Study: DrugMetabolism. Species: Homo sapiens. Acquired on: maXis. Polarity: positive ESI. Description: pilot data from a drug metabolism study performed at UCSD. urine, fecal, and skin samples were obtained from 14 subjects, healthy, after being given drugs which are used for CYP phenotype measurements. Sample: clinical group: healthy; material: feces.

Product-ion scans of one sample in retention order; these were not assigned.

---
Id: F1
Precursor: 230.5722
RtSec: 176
ions:
- [225.065, 13]
- [215.025, 38]
- [212.099, 5]
- [211.137, 3]
- [208.224, 4]
- [207.054, 22]
- [198.015, 7]
- [197.013, 43]
- [181.039, 19]
- [180.006, 5]
- [179.001, 35]
- [165.989, 6]
- [163.029, 19]
- [160.992, 23]
- [150.062, 17]
- [149.060, 27]
- [145.016, 13]
- [106.034, 13]
- [105.030, 100]

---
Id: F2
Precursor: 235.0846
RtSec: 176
ions:
- [235.084, 76]
- [233.079, 100]
- [226.100, 4]
- [209.118, 3]

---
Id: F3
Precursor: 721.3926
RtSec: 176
ions:
- [721.390, 100]
- [719.382, 17]
- [718.890, 18]
- [718.376, 19]
- [711.880, 2]
- [711.393, 4]
- [710.942, 2]
- [710.901, 3]
- [710.399, 17]
- [710.098, 2]
- [607.127, 2]
- [542.630, 2]
- [525.290, 2]
- [481.257, 2]
- [463.260, 2]
- [437.233, 2]
- [338.114, 2]
- [305.157, 2]
- [298.165, 2]
- [287.147, 2]
- [276.173, 2]
- [267.179, 2]
- [241.098, 2]
- [221.135, 2]
- [180.103, 3]
- [177.112, 7]
- [133.083, 8]
- [89.055, 6]

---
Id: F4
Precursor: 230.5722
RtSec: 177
ions:
- [229.041, 3]
- [225.062, 10]
- [215.024, 22]
- [212.098, 4]
- [207.055, 13]
- [198.013, 3]
- [197.012, 25]
- [181.041, 7]
- [179.000, 19]
- [164.033, 3]
- [163.028, 16]
- [160.990, 24]
- [150.064, 21]
- [149.061, 12]
- [147.987, 4]
- [145.017, 9]
- [106.035, 10]
- [105.030, 100]

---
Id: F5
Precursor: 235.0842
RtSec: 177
ions:
- [235.087, 59]
- [233.079, 100]
- [232.919, 3]
- [230.912, 4]
- [215.081, 4]
- [192.985, 5]
- [187.873, 5]
- [175.049, 4]
- [105.032, 8]

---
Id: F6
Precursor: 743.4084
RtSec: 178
ions:
- [743.407, 100]
- [741.403, 14]
- [741.349, 4]
- [740.991, 4]
- [740.903, 10]
- [740.399, 5]
- [739.741, 4]
- [733.442, 4]
- [732.921, 5]
- [732.412, 6]
- [678.808, 4]
- [557.692, 4]
- [459.753, 4]
- [428.064, 4]
- [421.224, 6]
- [420.766, 4]
- [419.224, 4]
- [375.198, 6]
- [371.231, 5]
- [331.186, 4]
- [313.156, 4]
- [287.147, 8]
- [269.152, 6]
- [221.127, 4]
- [217.131, 4]
- [177.113, 12]
- [133.085, 17]
- [89.056, 9]

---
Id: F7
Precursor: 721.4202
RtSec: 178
ions:
- [719.413, 32]
- [718.913, 25]
- [718.381, 47]
- [710.405, 31]
- [615.147, 19]
- [578.253, 17]
- [552.146, 16]
- [547.329, 17]
- [535.319, 16]
- [484.212, 16]
- [417.157, 16]
- [415.250, 17]
- [394.688, 16]
- [365.055, 16]
- [333.200, 17]
- [328.213, 18]
- [327.206, 19]
- [306.708, 18]
- [287.151, 24]
- [283.175, 32]
- [221.142, 24]
- [219.060, 21]
- [183.112, 27]
- [180.105, 18]
- [178.121, 31]
- [177.111, 42]
- [133.080, 100]
- [89.056, 82]

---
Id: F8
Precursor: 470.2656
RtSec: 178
ions:
- [470.265, 100]
- [468.318, 1]
- [468.257, 1]
- [468.195, 1]
- [461.718, 1]
- [460.736, 1]
- [452.247, 1]
- [449.234, 1]
- [432.201, 1]
- [428.685, 1]
- [414.198, 1]
- [404.495, 1]
- [390.651, 1]
- [348.695, 1]
- [347.129, 2]
- [346.186, 4]
- [346.128, 2]
- [345.225, 1]
- [345.183, 20]
- [344.177, 1]
- [331.667, 1]
- [327.177, 1]
- [303.167, 1]
- [292.163, 1]
- [261.114, 2]
- [233.087, 1]
- [127.079, 1]
- [126.088, 2]

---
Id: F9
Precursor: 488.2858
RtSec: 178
ions:
- [488.284, 100]
- [486.582, 8]
- [486.252, 5]
- [486.221, 6]
- [485.341, 5]
- [485.263, 4]
- [481.267, 4]
- [475.516, 4]
- [474.357, 22]
- [474.059, 4]
- [473.700, 3]
- [462.066, 4]
- [384.106, 4]
- [347.163, 4]
- [329.100, 4]
- [308.117, 5]
- [298.165, 3]
- [255.103, 3]
- [239.066, 3]
- [215.041, 4]
- [198.116, 5]
- [197.113, 10]
- [196.108, 51]
- [185.130, 4]
- [180.103, 12]
- [178.097, 14]
- [164.077, 5]
- [140.075, 4]

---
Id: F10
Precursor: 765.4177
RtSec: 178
ions:
- [765.417, 100]
- [763.444, 8]
- [763.401, 7]
- [762.922, 15]
- [762.409, 11]
- [755.423, 3]
- [754.965, 3]
- [754.422, 6]
- [668.873, 4]
- [623.350, 3]
- [598.962, 4]
- [596.090, 3]
- [567.165, 4]
- [565.593, 3]
- [503.281, 3]
- [474.294, 3]
- [415.265, 3]
- [377.877, 3]
- [377.142, 4]
- [349.074, 3]
- [347.208, 3]
- [335.205, 3]
- [274.123, 3]
- [195.122, 3]
- [155.069, 4]
- [151.101, 3]
- [133.083, 8]
- [89.058, 9]

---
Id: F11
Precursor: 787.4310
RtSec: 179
ions:
- [787.428, 100]
- [785.458, 21]
- [784.972, 10]
- [784.922, 13]
- [784.431, 15]
- [783.433, 7]
- [776.929, 15]
- [776.435, 12]
- [765.984, 6]
- [712.419, 8]
- [700.419, 6]
- [664.420, 6]
- [646.294, 7]
- [616.738, 7]
- [608.755, 6]
- [581.107, 6]
- [545.280, 6]
- [525.294, 6]
- [502.271, 6]
- [462.471, 6]
- [349.200, 6]
- [321.197, 10]
- [185.107, 6]
- [180.104, 7]
- [177.114, 12]
- [133.084, 22]
- [89.055, 12]
- [87.045, 7]

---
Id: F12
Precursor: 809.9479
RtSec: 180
ions:
- [809.951, 100]
- [807.464, 12]
- [807.019, 11]
- [806.955, 23]
- [806.433, 29]
- [798.947, 12]
- [790.144, 9]
- [745.791, 9]
- [659.374, 9]
- [644.014, 10]
- [643.695, 10]
- [642.377, 11]
- [638.640, 10]
- [536.701, 10]
- [493.582, 9]
- [468.285, 10]
- [433.137, 10]
- [413.739, 14]
- [339.126, 13]
- [327.201, 12]
- [287.140, 14]
- [243.125, 13]
- [180.103, 24]
- [177.110, 24]
- [167.114, 9]
- [135.118, 10]
- [133.085, 37]
- [89.056, 15]

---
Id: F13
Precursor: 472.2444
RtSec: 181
ions:
- [472.242, 51]
- [470.292, 11]
- [470.227, 7]
- [469.285, 17]
- [458.240, 8]
- [444.219, 6]
- [427.661, 7]
- [417.305, 6]
- [408.717, 6]
- [382.114, 6]
- [348.164, 20]
- [347.159, 44]
- [346.125, 9]
- [345.146, 10]
- [304.175, 10]
- [303.172, 100]
- [293.186, 8]
- [266.127, 5]
- [237.135, 6]
- [237.110, 7]
- [209.077, 7]
- [181.106, 11]
- [180.102, 81]
- [168.069, 5]
- [167.038, 6]
- [153.108, 5]
- [101.062, 6]
- [89.055, 5]

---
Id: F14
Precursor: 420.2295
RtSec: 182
ions:
- [420.231, 84]
- [418.234, 5]
- [418.188, 4]
- [403.316, 7]
- [401.203, 5]
- [383.082, 6]
- [359.071, 4]
- [347.225, 4]
- [296.149, 9]
- [295.144, 100]
- [290.218, 6]
- [289.166, 4]
- [275.104, 6]
- [249.080, 4]
- [243.160, 4]
- [235.120, 8]
- [233.059, 4]
- [191.155, 4]
- [181.107, 4]
- [177.117, 8]
- [175.021, 4]
- [148.995, 4]
- [133.082, 16]
- [131.081, 4]
- [124.084, 10]
- [117.078, 6]
- [102.065, 14]
- [89.056, 9]

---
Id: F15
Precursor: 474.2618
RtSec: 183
ions:
- [474.260, 41]
- [472.251, 4]
- [326.660, 4]
- [326.161, 6]
- [306.194, 4]
- [305.187, 25]
- [293.188, 3]
- [181.105, 11]
- [180.101, 100]
- [168.102, 4]
- [162.092, 3]

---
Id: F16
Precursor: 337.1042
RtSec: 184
ions:
- [337.106, 100]
- [335.184, 3]
- [328.152, 1]
- [327.158, 1]
- [326.657, 9]
- [326.158, 19]
- [325.151, 1]
- [322.149, 1]
- [321.135, 1]
- [317.153, 2]
- [286.062, 1]
- [270.079, 1]
- [268.061, 1]
- [247.127, 1]
- [225.059, 1]
- [182.114, 1]
- [135.112, 1]
- [127.086, 1]
- [126.089, 3]
- [124.076, 1]
- [83.082, 1]

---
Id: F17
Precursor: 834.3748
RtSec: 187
ions:
- [831.765, 5]
- [830.797, 5]
- [830.473, 7]
- [815.146, 8]
- [813.277, 7]
- [799.296, 6]
- [757.910, 7]
- [745.343, 7]
- [735.373, 6]
- [696.338, 5]
- [670.679, 6]
- [626.275, 8]
- [613.156, 5]
- [594.985, 5]
- [585.335, 5]
- [532.187, 8]
- [530.196, 36]
- [516.305, 5]
- [384.208, 5]
- [327.106, 7]
- [306.207, 14]
- [305.181, 24]
- [194.062, 6]
- [193.123, 5]
- [181.105, 9]
- [180.101, 100]
- [155.069, 5]
- [130.045, 5]

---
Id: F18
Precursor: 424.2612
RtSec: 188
ions:
- [424.259, 100]
- [422.223, 10]
- [404.212, 9]
- [351.220, 9]
- [336.161, 10]
- [331.223, 8]
- [323.206, 8]
- [316.169, 8]
- [315.185, 18]
- [310.153, 10]
- [300.181, 23]
- [299.179, 29]
- [293.139, 14]
- [287.100, 15]
- [270.063, 9]
- [269.207, 13]
- [257.148, 9]
- [249.166, 8]
- [235.129, 13]
- [225.101, 8]
- [224.129, 11]
- [194.052, 11]
- [183.137, 8]
- [166.077, 9]
- [165.125, 10]
- [147.078, 9]
- [133.062, 9]
- [132.074, 10]

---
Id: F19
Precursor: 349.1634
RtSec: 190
ions:
- [349.164, 100]
- [347.165, 4]
- [324.098, 4]
- [315.160, 3]
- [307.050, 3]
- [296.098, 4]
- [293.165, 5]
- [291.143, 3]
- [285.168, 3]
- [275.208, 3]
- [273.181, 4]
- [266.102, 5]
- [263.082, 5]
- [260.953, 5]
- [259.095, 4]
- [257.102, 3]
- [245.078, 4]
- [237.085, 3]
- [225.112, 3]
- [211.103, 4]
- [203.149, 3]
- [191.112, 4]
- [191.038, 3]
- [185.100, 4]
- [180.956, 3]
- [154.977, 3]
- [138.025, 4]
- [126.093, 4]

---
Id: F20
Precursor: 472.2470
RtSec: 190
ions:
- [472.245, 100]
- [470.318, 11]
- [470.231, 13]
- [469.275, 15]
- [467.267, 11]
- [453.137, 11]
- [423.321, 10]
- [413.227, 10]
- [412.222, 17]
- [409.452, 11]
- [409.136, 11]
- [408.699, 10]
- [407.023, 14]
- [401.161, 10]
- [397.138, 9]
- [395.126, 17]
- [393.199, 10]
- [347.159, 36]
- [340.122, 12]
- [270.798, 13]
- [269.125, 14]
- [261.109, 18]
- [243.118, 9]
- [204.086, 8]
- [181.091, 11]
- [180.107, 16]
- [152.084, 11]
- [149.064, 11]

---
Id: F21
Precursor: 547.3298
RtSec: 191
ions:
- [547.327, 100]
- [545.315, 7]
- [545.175, 3]
- [544.919, 2]
- [482.757, 2]
- [423.249, 18]
- [422.244, 33]
- [415.212, 2]
- [394.218, 2]
- [388.723, 3]
- [377.155, 2]
- [343.163, 2]
- [338.107, 15]
- [337.106, 49]
- [337.064, 3]
- [328.074, 2]
- [326.135, 2]
- [299.168, 5]
- [298.168, 24]
- [297.161, 3]
- [278.078, 3]
- [273.159, 4]
- [272.154, 8]
- [271.146, 3]
- [267.162, 3]
- [233.083, 12]
- [166.086, 2]
- [126.084, 2]

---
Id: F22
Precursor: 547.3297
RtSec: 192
ions:
- [547.330, 100]
- [545.314, 10]
- [531.354, 2]
- [528.261, 2]
- [501.121, 2]
- [424.261, 5]
- [423.241, 5]
- [422.246, 20]
- [409.048, 3]
- [388.253, 2]
- [374.114, 2]
- [341.129, 3]
- [339.113, 4]
- [338.115, 6]
- [337.106, 61]
- [312.185, 3]
- [299.174, 4]
- [298.167, 16]
- [297.178, 4]
- [297.157, 7]
- [292.084, 2]
- [291.161, 3]
- [272.149, 7]
- [252.130, 3]
- [237.083, 3]
- [233.079, 6]
- [225.133, 2]
- [213.120, 3]

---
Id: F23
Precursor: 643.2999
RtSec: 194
ions:
- [640.339, 3]
- [338.108, 6]
- [337.106, 24]
- [335.183, 10]
- [331.195, 4]
- [330.187, 22]
- [329.184, 100]

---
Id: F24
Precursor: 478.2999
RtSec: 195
ions:
- [478.304, 88]
- [476.306, 10]
- [476.289, 8]
- [437.018, 5]
- [433.221, 10]
- [432.987, 6]
- [427.001, 5]
- [399.353, 19]
- [398.345, 7]
- [383.357, 21]
- [382.345, 100]
- [381.336, 14]
- [381.154, 9]
- [380.332, 18]
- [376.165, 8]
- [357.169, 6]
- [345.162, 7]
- [305.202, 5]
- [294.095, 9]
- [289.128, 6]
- [284.116, 5]
- [275.176, 6]
- [211.148, 6]
- [207.063, 9]
- [194.119, 5]
- [177.093, 5]
- [135.012, 6]
- [119.034, 6]

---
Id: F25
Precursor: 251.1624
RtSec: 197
ions:
- [251.161, 100]
- [233.146, 10]
- [224.021, 6]
- [207.095, 7]
- [206.148, 8]
- [198.020, 9]
- [193.118, 7]
- [148.979, 6]
- [105.034, 8]
- [95.083, 9]

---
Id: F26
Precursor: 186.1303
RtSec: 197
ions:
- [186.131, 16]
- [182.133, 5]
- [181.125, 44]
- [176.940, 4]
- [169.046, 4]
- [165.109, 5]
- [164.114, 11]
- [163.114, 100]
- [161.969, 4]
- [153.953, 5]
- [146.106, 5]
- [145.100, 16]
- [144.988, 5]
- [128.948, 4]
- [128.090, 4]
- [127.091, 20]
- [98.984, 6]
- [93.031, 7]
- [79.016, 5]
- [75.026, 6]

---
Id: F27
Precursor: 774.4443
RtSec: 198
ions:
- [774.449, 100]
- [772.463, 11]
- [709.286, 8]
- [650.358, 11]
- [649.348, 24]
- [622.376, 8]
- [599.754, 8]
- [572.081, 10]
- [563.246, 7]
- [507.158, 8]
- [482.256, 8]
- [479.803, 8]
- [472.145, 7]
- [471.100, 8]
- [451.479, 7]
- [439.106, 10]
- [438.270, 12]
- [436.072, 8]
- [415.338, 7]
- [411.221, 8]
- [362.132, 9]
- [357.180, 25]
- [357.124, 10]
- [355.176, 8]
- [239.135, 9]
- [231.078, 8]
- [180.104, 13]
- [132.082, 8]

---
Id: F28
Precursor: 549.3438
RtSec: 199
ions:
- [549.345, 100]
- [547.356, 13]
- [547.312, 17]
- [546.287, 7]
- [546.207, 6]
- [533.291, 10]
- [516.532, 6]
- [516.259, 7]
- [459.206, 6]
- [429.709, 6]
- [426.262, 16]
- [425.269, 18]
- [424.263, 21]
- [389.886, 9]
- [349.047, 6]
- [339.178, 7]
- [338.112, 17]
- [337.104, 65]
- [305.184, 7]
- [303.677, 6]
- [301.176, 6]
- [300.182, 48]
- [299.204, 6]
- [299.177, 17]
- [293.194, 12]
- [233.082, 10]
- [147.101, 6]
- [121.098, 6]

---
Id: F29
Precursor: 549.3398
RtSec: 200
ions:
- [549.344, 100]
- [547.340, 21]
- [547.308, 14]
- [529.419, 11]
- [519.067, 12]
- [500.084, 10]
- [499.105, 15]
- [484.222, 10]
- [465.739, 12]
- [437.001, 10]
- [432.937, 11]
- [432.173, 11]
- [431.166, 12]
- [366.188, 14]
- [359.159, 11]
- [338.111, 24]
- [337.108, 58]
- [309.024, 12]
- [305.201, 17]
- [301.185, 23]
- [300.182, 27]
- [299.175, 21]
- [299.061, 10]
- [279.162, 10]
- [245.167, 14]
- [233.079, 22]
- [89.057, 16]
- [84.077, 10]

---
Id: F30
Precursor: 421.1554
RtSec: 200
ions:
- [421.151, 100]
- [419.245, 23]
- [401.727, 8]
- [401.223, 18]
- [390.137, 7]
- [382.234, 8]
- [363.662, 7]
- [361.093, 9]
- [338.114, 7]
- [331.978, 7]
- [305.112, 10]
- [297.109, 13]
- [277.215, 7]
- [259.060, 7]
- [250.942, 7]
- [245.142, 12]
- [228.132, 9]
- [224.105, 8]
- [224.063, 8]
- [223.108, 9]
- [218.153, 13]
- [213.112, 13]
- [180.992, 7]
- [180.105, 12]
- [175.098, 7]
- [149.058, 14]
- [123.039, 10]
- [85.100, 8]
